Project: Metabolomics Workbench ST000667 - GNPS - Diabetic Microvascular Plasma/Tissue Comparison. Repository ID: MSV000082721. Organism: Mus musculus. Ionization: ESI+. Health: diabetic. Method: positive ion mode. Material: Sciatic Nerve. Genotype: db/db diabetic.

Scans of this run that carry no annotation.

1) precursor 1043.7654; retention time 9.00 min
116.054 3
277.216 3
282.286 1
308.298 3
310.310 1
333.250 1
339.285 2
491.399 1
515.441 1
551.504 18
561.446 1
571.468 1
573.481 3
587.587 1
589.481 48
589.556 2
599.495 2
617.481 1
721.604 1
744.535 1
744.562 1
827.705 6
829.724 2
845.689 3
845.718 16
888.649 2
944.763 3
944.793 2
962.776 23
962.812 9
983.551 1
994.802 2
1008.778 2
1026.740 70
1026.858 1
1043.767 100

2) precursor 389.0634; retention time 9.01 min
116.969 26
134.979 5
152.993 2
195.037 100
329.005 3
371.053 17

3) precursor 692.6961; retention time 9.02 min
59.063 16
184.073 1
193.245 1
328.943 1
342.956 1
577.517 36
634.660 7
657.651 2
674.655 4
675.511 3
692.697 100

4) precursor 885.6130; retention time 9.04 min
116.969 5
152.989 1
184.075 2
195.037 100
275.203 1
277.217 3
570.452 2
573.486 7
574.487 9
575.495 4
576.502 6
585.445 2
586.452 5
587.461 5
588.461 11
589.489 3
590.480 3
599.516 2
600.520 2
601.518 3
602.522 2
611.474 5
612.466 4
613.474 2
613.503 3
614.463 2
614.487 7
614.519 2
616.498 2
713.566 2
850.683 2
867.725 2
867.753 5
868.714 25
874.718 1
885.612 54

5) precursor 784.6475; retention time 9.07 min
203.175 1
264.275 1
393.307 1
487.365 4
487.386 4
489.394 7
513.386 5
517.424 3
519.420 2
519.445 4
547.467 1
551.507 2
571.464 4
573.452 1
573.478 6
578.516 2
593.550 2
597.504 1
599.493 5
599.516 3
601.519 7
701.565 6
701.596 1
702.568 91
766.641 10
767.617 8
767.642 1
784.638 100

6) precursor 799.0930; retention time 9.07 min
217.017 58
393.032 4
411.045 100
497.397 4
524.461 3
579.516 5
587.050 1
587.086 5
605.070 47
618.621 17
699.587 6
739.002 6
780.633 5
780.680 2
799.099 10

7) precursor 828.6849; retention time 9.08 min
116.970 3
134.975 1
195.036 51
252.275 1
262.253 1
264.269 3
463.247 1
485.333 1
549.484 1
571.475 2
572.473 3
573.471 1
630.621 8
632.631 2
634.645 1
639.511 1
640.502 1
648.635 3
687.622 7
687.655 1
713.650 1
768.486 2
768.525 1
768.555 1
770.610 4
793.666 1
810.670 6
810.699 11
811.642 1
811.683 2
828.689 100

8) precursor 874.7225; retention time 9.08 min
116.968 1
184.073 13
185.078 1
195.036 10
196.039 1
575.494 1
576.512 1
577.520 1
589.513 1
601.519 2
689.640 42
701.571 1
703.665 1
816.650 1
839.714 2
856.755 1
857.719 1
874.718 100

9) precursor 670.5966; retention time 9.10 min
239.237 3
369.299 13
383.314 6
397.329 97
425.362 2
551.502 66
565.521 8
579.532 9
593.547 2
670.593 100

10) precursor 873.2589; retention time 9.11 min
59.062 8
125.001 5
184.073 95
195.035 13
504.337 5
575.463 4
575.515 3
599.485 11
687.628 46
837.690 3
855.683 3
855.722 12
869.893 4
873.271 100

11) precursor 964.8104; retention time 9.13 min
184.075 16
259.067 6
264.265 7
520.514 4
548.541 11
599.392 5
599.524 4
601.512 23
602.532 8
603.513 18
646.490 4
649.527 7
658.484 8
659.466 5
660.490 7
727.579 24
728.563 10
728.596 21
770.617 6
882.722 15
900.744 65
900.835 5
906.750 14
922.716 45
923.724 41
924.698 7
924.711 10
924.748 5
929.745 51
942.726 6
943.775 5
946.799 100
947.761 10
962.693 9
962.741 6
962.775 4

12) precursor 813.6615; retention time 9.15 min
59.066 8
124.997 5
184.072 100
184.093 9
195.034 4
207.999 17
264.273 16
521.456 7
522.467 12
523.477 12
524.474 32
551.487 10
551.529 11
552.487 5
552.522 18
628.533 21
632.657 19
633.610 11
633.626 8
728.583 62
731.578 13
739.629 6
795.677 66
795.706 39
796.569 12

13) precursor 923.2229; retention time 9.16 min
146.982 9
717.672 24
728.585 17
739.655 73
863.644 100
864.654 10
919.763 5
923.221 12

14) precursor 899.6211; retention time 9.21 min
116.969 5
134.979 1
184.073 1
195.036 100
423.344 1
601.506 1
602.508 2
603.529 2
714.641 1
864.699 1
881.759 1
882.691 1
882.723 4
899.627 52

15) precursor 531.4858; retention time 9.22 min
57.073 2
81.073 2
123.118 6
161.093 1
195.037 9
219.167 2
235.165 1
237.077 5
237.089 2
337.049 2
458.400 5
489.415 2
489.453 4
494.967 9
529.779 2
529.789 5
531.486 100

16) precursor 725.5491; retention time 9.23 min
59.063 100
85.071 3
189.160 3
195.038 7
265.257 4
411.348 7
421.336 6
422.333 23
422.361 5
423.340 36
424.341 33
425.353 25
426.361 30
427.365 30
428.357 7
428.377 6
437.368 7
521.448 7
577.506 4
604.518 8
604.542 10
605.540 44
606.544 77
627.515 5
665.649 6
723.313 9
725.554 54

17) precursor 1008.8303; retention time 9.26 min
264.267 4
313.274 1
422.302 1
534.519 1
546.523 12
548.532 1
564.531 10
572.536 1
574.557 3
592.562 2
601.518 1
613.495 1
615.490 2
990.826 100
1008.827 46

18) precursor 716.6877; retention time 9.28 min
59.064 42
410.333 1
412.345 1
432.312 1
433.328 1
575.491 1
578.513 1
600.495 1
601.515 1
606.551 1
627.237 1
628.526 1
714.295 1
714.394 1
716.689 100

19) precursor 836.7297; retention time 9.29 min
251.201 1
279.233 1
313.272 1
491.411 1
519.441 1
521.461 2
523.470 9
535.431 1
535.447 1
537.451 7
539.408 2
549.486 9
551.500 17
563.465 74
565.481 6
573.476 1
577.520 8
579.527 1
591.493 21
599.486 2
599.511 1
603.543 3
605.553 1
619.527 2
651.530 3
777.595 1
801.700 1
819.699 36
836.724 100

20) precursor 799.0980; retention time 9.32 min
217.018 55
393.033 4
409.736 2
411.046 100
587.052 3
605.076 32
716.582 4
799.095 14

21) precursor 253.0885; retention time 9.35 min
59.064 38
88.937 4
114.953 3
116.969 72
118.984 1
134.980 6
152.989 3
195.037 100
253.091 11

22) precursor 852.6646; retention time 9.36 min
116.968 4
195.036 79
217.017 6
334.277 2
523.460 2
535.467 14
537.483 4
547.470 3
549.485 7
551.415 2
551.424 3
551.491 5
551.508 11
561.491 21
563.502 19
575.506 14
577.515 39
578.499 8
579.473 5
581.491 2
593.493 2
603.537 3
605.562 2
607.559 2
658.643 23
767.616 3
770.639 4
816.712 2
817.662 4
817.719 6
817.745 6
819.659 2
835.638 13
835.706 3
835.740 5
852.674 100

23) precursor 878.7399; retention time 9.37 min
59.064 1
275.198 1
293.213 1
313.272 1
349.244 1
549.480 1
551.501 8
561.482 9
563.502 6
573.482 6
575.502 8
576.493 1
577.463 1
577.515 9
579.453 1
579.495 1
587.453 1
587.500 20
589.517 7
591.529 2
592.498 1
593.501 1
598.523 1
601.517 3
603.527 5
605.470 12
619.520 2
687.629 1
747.617 1
825.719 3
842.685 1
843.731 36
861.625 1
861.681 2
861.738 7
878.748 100

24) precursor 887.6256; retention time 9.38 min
184.074 7
195.036 23
275.202 4
277.217 4
278.219 2
339.287 2
411.054 3
573.485 8
574.492 10
574.520 2
575.497 19
576.508 30
577.526 2
578.520 4
587.453 7
587.472 7
588.472 25
589.484 14
590.482 15
590.513 4
592.515 4
601.512 5
602.519 8
602.542 2
603.542 6
604.524 6
613.479 19
614.481 34
615.493 5
616.496 11
702.642 4
852.704 7
869.711 8
870.359 4
870.721 100
887.628 21

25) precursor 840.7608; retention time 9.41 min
313.270 2
521.454 2
523.474 2
542.433 2
543.427 3
543.463 1
545.444 1
545.464 1
547.474 1
549.486 100
551.500 93
552.513 2
553.512 2
566.487 3
567.489 7
568.441 2
569.455 2
571.472 2
572.471 1
573.474 2
574.480 2
575.495 3
577.519 2
579.515 3
598.482 2
599.496 2
600.501 3
601.505 2
603.526 1
655.573 2
763.503 1
775.527 2
805.724 14
823.656 6
823.725 16
823.765 2

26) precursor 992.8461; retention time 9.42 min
264.268 7
427.308 4
530.530 5
532.546 1
548.538 18
566.548 3
574.553 2
576.569 2
974.831 100
992.837 96

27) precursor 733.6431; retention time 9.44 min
59.063 16
184.073 7
219.101 1
237.118 1
308.289 2
308.306 2
339.291 3
340.290 1
368.373 1
489.408 2
517.459 6
547.443 25
731.280 4
733.635 100

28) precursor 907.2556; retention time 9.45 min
59.063 6
221.088 5
275.200 2
281.048 2
281.062 2
282.049 3
293.211 2
300.063 2
341.021 3
355.069 8
356.068 3
429.090 11
430.091 7
549.484 5
551.505 6
575.499 15
577.517 14
579.535 19
587.459 4
589.517 6
591.532 5
592.520 2
601.517 3
604.533 2
605.471 14
605.539 4
607.490 3
607.547 2
615.486 3
617.545 3
633.511 19
871.759 33
889.729 6
889.761 4
889.787 3
907.257 100

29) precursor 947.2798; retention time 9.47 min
59.063 12
600.502 2
601.531 10
602.534 4
603.529 13
619.560 3
629.540 2
631.505 6
631.538 5
633.587 2
645.496 5
646.591 4
647.515 13
647.536 3
664.520 4
673.533 2
888.757 8
897.754 5
911.743 2
911.776 21
911.826 5
929.791 3
947.283 100

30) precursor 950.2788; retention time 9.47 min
59.062 14
101.131 4
163.145 4
577.529 7
604.528 5
641.505 5
755.611 13
755.642 11
755.733 13
756.610 16
867.697 9
867.729 9
950.274 100

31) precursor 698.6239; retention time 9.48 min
85.067 1
95.085 1
137.133 1
239.238 1
267.266 2
313.271 1
355.287 1
369.293 1
383.301 1
383.320 2
383.335 1
397.330 54
411.335 1
411.351 2
425.359 46
551.496 2
579.533 65
593.543 5
593.571 2
594.164 1
607.553 3
638.165 1
663.611 5
681.620 2
696.362 1
696.408 1
698.624 100

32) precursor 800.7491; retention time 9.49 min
262.253 12
264.270 19
411.043 12
500.472 8
501.390 12
502.498 6
503.412 29
515.418 6
527.407 21
529.413 9
529.439 5
533.451 11
541.419 7
545.440 4
545.458 9
555.436 4
561.485 10
573.480 13
575.503 100
587.506 6
599.512 6
601.519 10
602.575 11
620.585 14
620.614 9
685.627 13
715.604 6
717.605 11
718.603 32
740.471 4
765.613 7
782.643 19
782.745 96
783.627 6
783.641 6
783.665 7

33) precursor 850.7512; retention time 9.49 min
281.059 2
339.285 3
481.408 2
505.418 2
535.469 4
537.496 10
547.336 4
549.480 3
550.482 4
551.452 5
551.477 18
551.517 3
552.512 3
553.409 2
559.511 3
563.338 5
563.481 11
565.507 3
573.471 2
576.504 6
577.484 51
577.521 19
578.530 3
579.501 7
591.497 6
768.614 13
785.610 3
792.624 2
799.635 6
815.654 8
815.691 4
815.744 2
833.650 3
833.690 7
833.734 6
850.743 100

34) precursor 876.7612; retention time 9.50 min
279.236 1
313.275 1
339.293 1
561.487 2
561.522 1
563.505 9
565.504 1
574.492 1
575.498 9
576.499 4
577.484 22
578.514 3
579.499 7
589.479 9
591.499 5
591.525 1
601.515 1
602.513 3
603.493 34
604.543 2
605.523 2
617.513 10
619.524 1
631.532 1
690.648 1
691.649 13
794.600 1
794.631 8
841.727 1
841.763 1
858.755 3
859.682 1
859.732 20
871.718 2
873.945 1
876.756 100

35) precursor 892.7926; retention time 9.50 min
263.238 3
313.274 2
339.289 3
527.480 1
545.491 1
573.486 16
575.502 100
576.507 2
577.516 79
578.518 1
579.530 2
591.495 3
592.499 3
593.510 8
595.522 2
601.517 88
603.532 59
604.535 1
605.543 3
617.513 1
618.514 3
619.522 10
621.531 1
839.743 9
857.755 97
874.783 1
875.765 32
892.787 78

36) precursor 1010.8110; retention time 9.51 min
184.076 1
264.269 4
311.255 2
313.274 6
401.290 2
409.289 1
427.310 1
429.318 1
546.541 1
547.474 2
549.487 6
551.495 2
562.548 2
574.549 12
575.494 2
576.562 2
577.510 1
589.558 1
592.563 13
602.587 5
610.576 3
620.588 2
711.589 5
737.531 1
816.640 3
816.782 3
920.730 1
950.545 1
974.840 2
975.785 1
992.840 100
993.795 1
993.834 2

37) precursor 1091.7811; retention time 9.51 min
116.967 2
134.980 1
195.036 40
338.340 1
895.699 1
895.728 1
896.720 2
896.757 1
897.640 2
897.739 44
924.733 1
1031.791 1
1033.838 2
1056.846 1
1056.890 2
1073.883 3
1073.927 2
1074.879 1
1088.277 1
1091.776 100

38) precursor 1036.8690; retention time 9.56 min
264.268 4
562.552 1
574.552 13
576.572 2
592.562 10
602.583 2
620.592 2
1018.857 100
1036.862 33

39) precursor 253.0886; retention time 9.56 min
59.064 44
88.938 3
114.951 3
116.969 78
134.979 7
152.989 3
195.038 100
253.091 10

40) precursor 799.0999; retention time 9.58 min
155.069 2
217.018 48
227.055 12
259.081 3
393.032 4
409.727 1
409.754 1
411.044 100
511.357 10
587.049 3
587.073 2
604.607 3
605.072 39
749.616 1
781.076 2
781.618 1
781.642 7
781.676 5
799.098 17
